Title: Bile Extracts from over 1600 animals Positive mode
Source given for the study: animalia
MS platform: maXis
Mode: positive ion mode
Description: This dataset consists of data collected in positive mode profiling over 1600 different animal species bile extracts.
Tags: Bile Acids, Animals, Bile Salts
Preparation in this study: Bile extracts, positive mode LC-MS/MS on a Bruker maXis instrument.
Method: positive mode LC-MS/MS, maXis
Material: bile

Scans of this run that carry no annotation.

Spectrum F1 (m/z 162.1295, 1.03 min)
mz,intensity
103.0998,7
110.9798,6
115.0542,5
120.0775,6
133.0910,7
146.0366,8
146.0979,100
147.1049,53
148.1090,11
151.0575,8
151.0731,16
162.1298,96

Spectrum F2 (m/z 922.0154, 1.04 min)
mz,intensity
161.0672,3
281.0938,3
289.1228,4
301.1283,5
336.1783,3
387.1207,4
455.1467,3
508.0631,3
552.0074,3
677.9183,3
790.0059,5
813.9453,3
922.0142,100

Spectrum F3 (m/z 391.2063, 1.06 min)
mz,intensity
116.0705,13
136.0581,7
141.1105,7
149.0232,13
164.1082,19
168.1020,13
178.0891,10
184.0795,10
186.1183,13
194.1219,11
212.1336,28
213.1326,8
214.1091,7
216.1245,9
229.1550,8
230.0837,9
230.1405,100
231.1440,14
242.0708,7
242.1051,7
262.1268,7
285.1451,8
307.1691,23
309.1854,8
355.1483,8
355.1824,20
372.2091,6
373.1610,8

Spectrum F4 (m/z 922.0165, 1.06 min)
mz,intensity
146.0894,3
210.0240,3
240.0969,3
301.1270,4
302.1311,3
324.1797,2
459.0897,2
500.1099,2
922.0139,100

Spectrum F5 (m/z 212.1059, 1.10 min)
mz,intensity
95.0651,6
119.0525,12
120.0739,8
128.0576,11
128.0733,14
138.0878,8
141.0670,10
148.1154,9
149.1110,9
151.0859,14
154.0721,18
154.0951,8
155.0626,10
156.0846,19
167.0704,6
168.0598,7
168.0862,9
169.0619,12
169.0868,30
170.0997,15
178.0948,32
183.0730,15
184.0810,7
196.0776,27
197.0748,7
201.0797,10
210.0700,8
212.1087,100

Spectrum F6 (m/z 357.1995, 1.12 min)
mz,intensity
112.0740,6
126.0665,7
133.0543,6
144.1052,9
151.0891,14
154.0853,6
162.0603,5
164.0758,5
166.0997,7
170.0474,5
180.1226,5
187.0796,5
188.0562,8
194.0796,5
197.1259,5
198.0751,7
199.1089,7
217.0927,5
243.0847,5
243.1308,11
257.1082,5
261.1497,5
280.1502,5
312.1958,14
313.1251,5
313.1588,5
355.1551,6
357.1968,100

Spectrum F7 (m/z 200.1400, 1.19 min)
mz,intensity
99.0228,4
99.0500,7
100.0755,6
105.0362,5
106.0702,3
110.0637,4
114.0679,100
114.0986,9
115.0676,7
124.0991,3
133.0533,4
138.0580,24
139.0552,3
140.0820,4
153.1524,3
156.0683,7
158.9713,3
160.0691,3
163.0361,4
166.0516,3
173.0698,11
184.0927,4
185.0875,5
190.0535,4
198.1338,6

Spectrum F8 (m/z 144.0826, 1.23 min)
mz,intensity
103.0581,15
115.0571,47
117.0459,15
117.0662,14
118.0642,14
128.0486,6
141.0674,5
142.0673,11
144.0825,100

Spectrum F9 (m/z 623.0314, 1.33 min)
mz,intensity
204.9740,4
269.9395,4
287.9483,6
289.9453,8
290.9298,7
291.9423,4
311.9409,4
329.9522,4
331.9518,13
333.9490,5
351.9586,11
353.9563,7
391.9757,5
393.9694,22
395.9644,6
413.9768,14
415.9731,13
455.9854,26
457.9848,7
475.9970,22
476.9966,4
477.9900,39
478.9803,4
540.0043,100
541.0102,13
558.0181,39
559.0243,5
623.0329,93

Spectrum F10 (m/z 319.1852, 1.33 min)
mz,intensity
104.0385,4
107.0858,9
115.0382,3
120.0810,7
130.0891,100
131.0914,15
132.0884,5
141.9939,3
144.1029,10
172.1323,35
178.0667,3
181.0818,5
183.0823,5
183.1224,5
189.1419,3
196.0664,5
199.0749,4
200.1037,3
201.0699,3
204.1164,4
211.0917,6
227.0711,3
239.0919,5
255.1197,5
257.1223,5
262.1308,4
274.1133,4
299.1034,5

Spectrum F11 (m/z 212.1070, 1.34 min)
mz,intensity
95.0580,2
112.0860,2
113.1050,2
121.0608,2
122.0274,2
127.0499,2
142.0491,2
151.0903,2
153.0711,3
154.0666,3
156.0702,2
157.0672,2
167.0979,2
170.0991,3
172.0728,5
177.1010,2
178.0914,2
178.1047,2
183.1327,2
184.0326,3
184.0771,14
185.0845,2
186.0891,3
194.0873,5
195.0863,2
195.1035,3
210.0959,2
212.1083,100

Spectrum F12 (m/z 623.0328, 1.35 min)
mz,intensity
125.9941,5
287.9497,5
289.9434,9
290.9268,5
291.9411,5
329.9607,4
331.9547,11
333.9530,4
351.9599,9
353.9580,6
373.9651,4
391.9732,4
393.9681,24
395.9645,5
411.9839,4
413.9772,15
415.9718,17
416.9518,4
455.9877,23
457.9867,9
475.9949,23
477.9893,38
478.9890,5
540.0066,100
541.0084,11
558.0157,32
559.0269,5
623.0320,90
